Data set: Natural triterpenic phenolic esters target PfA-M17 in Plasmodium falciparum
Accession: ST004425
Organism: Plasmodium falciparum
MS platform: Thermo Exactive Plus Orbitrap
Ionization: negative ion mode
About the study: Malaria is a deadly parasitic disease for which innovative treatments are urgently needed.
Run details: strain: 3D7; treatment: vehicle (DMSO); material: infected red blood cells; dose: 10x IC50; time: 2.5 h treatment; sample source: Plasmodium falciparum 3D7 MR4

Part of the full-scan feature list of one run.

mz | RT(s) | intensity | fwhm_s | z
404.268 | 1253 | 1.7e6 | 5 | 1
456.344 | 1253 | 7.2e5 | 7 | 1
412.270 | 1254 | 3.7e6 | 5 | 1
451.317 | 1255 | 1.6e6 | 21 | 1
407.327 | 1255 | 2.1e6 | 7 | 1
792.575 | 1255 | 8.1e5 | 70 | -
363.265 | 1255 | 6.6e5 | 20 | 1
470.367 | 1255 | 5.3e5 | 7 | -
453.333 | 1256 | 3.0e6 | 7 | 1
345.248 | 1256 | 7.5e5 | 13 | 1
482.359 | 1256 | 7.3e5 | 10 | 1
363.242 | 1256 | 6.3e5 | 8 | -
471.343 | 1256 | 4.9e5 | 33 | -
492.405 | 1256 | 5.1e5 | 6 | -
443.304 | 1257 | 1.6e6 | 7 | 1
337.286 | 1257 | 3.9e6 | 22 | -
342.264 | 1257 | 2.7e6 | 5 | 1
429.332 | 1257 | 2.6e6 | 7 | 1
443.385 | 1257 | 2.0e6 | 5 | 1
258.207 | 1257 | 1.8e6 | 5 | 1
477.315 | 1258 | 2.9e6 | 5 | 1
432.312 | 1258 | 1.5e6 | 5 | -
476.319 | 1258 | 1.3e6 | 4 | -
779.625 | 1258 | 9.4e5 | 4 | 1
251.249 | 1258 | 5.1e5 | 4 | -
430.280 | 1258 | 2.7e6 | 4 | 1
743.589 | 1258 | 1.6e6 | 3 | 1
407.268 | 1258 | 1.4e6 | 5 | 1
483.379 | 1258 | 1.3e6 | 6 | 1
598.443 | 1258 | 5.1e5 | 5 | 1
357.312 | 1259 | 1.7e6 | 6 | 1
417.333 | 1259 | 1.0e6 | 6 | 1
334.238 | 1260 | 3.2e6 | 5 | 1
713.578 | 1260 | 2.3e6 | 3 | 1
357.275 | 1260 | 1.6e6 | 7 | 1
656.521 | 1260 | 1.6e6 | 4 | 1
435.286 | 1260 | 9.0e5 | 6 | 1
417.322 | 1260 | 5.9e5 | 19 | -
376.262 | 1260 | 9.7e5 | 5 | -
338.289 | 1260 | 8.4e5 | 20 | -
461.323 | 1260 | 6.5e5 | 8 | 1
262.181 | 1260 | 6.1e5 | 7 | -
250.144 | 1260 | 6.0e5 | 4 | -
341.280 | 1261 | 5.4e6 | 6 | 1
626.510 | 1261 | 4.7e6 | 4 | 1
346.240 | 1261 | 3.6e6 | 5 | 1
517.370 | 1261 | 3.3e6 | 23 | 1
390.247 | 1261 | 3.1e6 | 5 | 1
343.260 | 1261 | 2.4e6 | 7 | -
389.251 | 1261 | 1.5e6 | 5 | 1
568.432 | 1261 | 9.9e5 | 6 | 1
345.244 | 1261 | 6.5e5 | 4 | -
569.452 | 1261 | 6.3e5 | 4 | -
625.515 | 1261 | 5.2e5 | 4 | -
432.384 | 1261 | 2.0e6 | 6 | 1
797.639 | 1261 | 5.9e5 | 5 | 1
429.369 | 1261 | 5.0e5 | 6 | -
499.375 | 1262 | 7.3e5 | 7 | 1
325.184 | 1262 | 1.5e6 | 8 | 1
516.373 | 1262 | 1.0e6 | 11 | -
269.223 | 1263 | 1.3e6 | 5 | 1
512.442 | 1263 | 5.8e5 | 23 | 1
414.333 | 1263 | 5.6e5 | 6 | -
324.254 | 1264 | 6.9e5 | 6 | -
465.332 | 1265 | 5.2e6 | 6 | 1
399.359 | 1265 | 1.6e6 | 8 | 1
343.296 | 1265 | 1.4e6 | 5 | 1
496.375 | 1265 | 6.0e5 | 8 | 1
401.337 | 1266 | 7.8e5 | 6 | 1
451.354 | 1266 | 7.5e5 | 11 | 1
369.312 | 1266 | 6.3e5 | 6 | -
374.265 | 1267 | 8.6e5 | 6 | -
448.306 | 1267 | 5.7e5 | 5 | 1
334.238 | 1268 | 3.0e6 | 6 | 1
373.262 | 1268 | 1.8e6 | 6 | -
336.254 | 1268 | 1.2e6 | 6 | 1
387.322 | 1268 | 7.3e5 | 6 | -
621.531 | 1269 | 1.1e6 | 5 | 1
468.332 | 1269 | 7.7e5 | 6 | 1
528.474 | 1269 | 7.1e5 | 8 | 1
388.267 | 1269 | 6.8e5 | 6 | -
319.215 | 1269 | 6.0e5 | 6 | -
355.296 | 1269 | 4.2e6 | 10 | 1
567.484 | 1269 | 2.3e6 | 4 | 1
344.259 | 1269 | 1.6e6 | 6 | 1
389.263 | 1269 | 1.5e6 | 6 | 1
367.296 | 1269 | 1.2e6 | 6 | 1
639.542 | 1269 | 9.3e5 | 5 | 1
625.526 | 1269 | 6.6e5 | 5 | 1
739.599 | 1269 | 5.4e5 | 6 | 1
399.322 | 1270 | 2.6e6 | 6 | 1
697.620 | 1270 | 7.8e5 | 4 | 1
519.398 | 1270 | 6.4e5 | 6 | -
474.395 | 1270 | 5.4e5 | 5 | -
469.364 | 1270 | 4.1e6 | 12 | 1
475.391 | 1270 | 2.2e6 | 5 | 1
428.348 | 1270 | 1.4e6 | 5 | 1
391.273 | 1270 | 1.4e6 | 10 | -
380.280 | 1270 | 6.7e5 | 6 | 1
384.275 | 1271 | 2.7e6 | 5 | 1
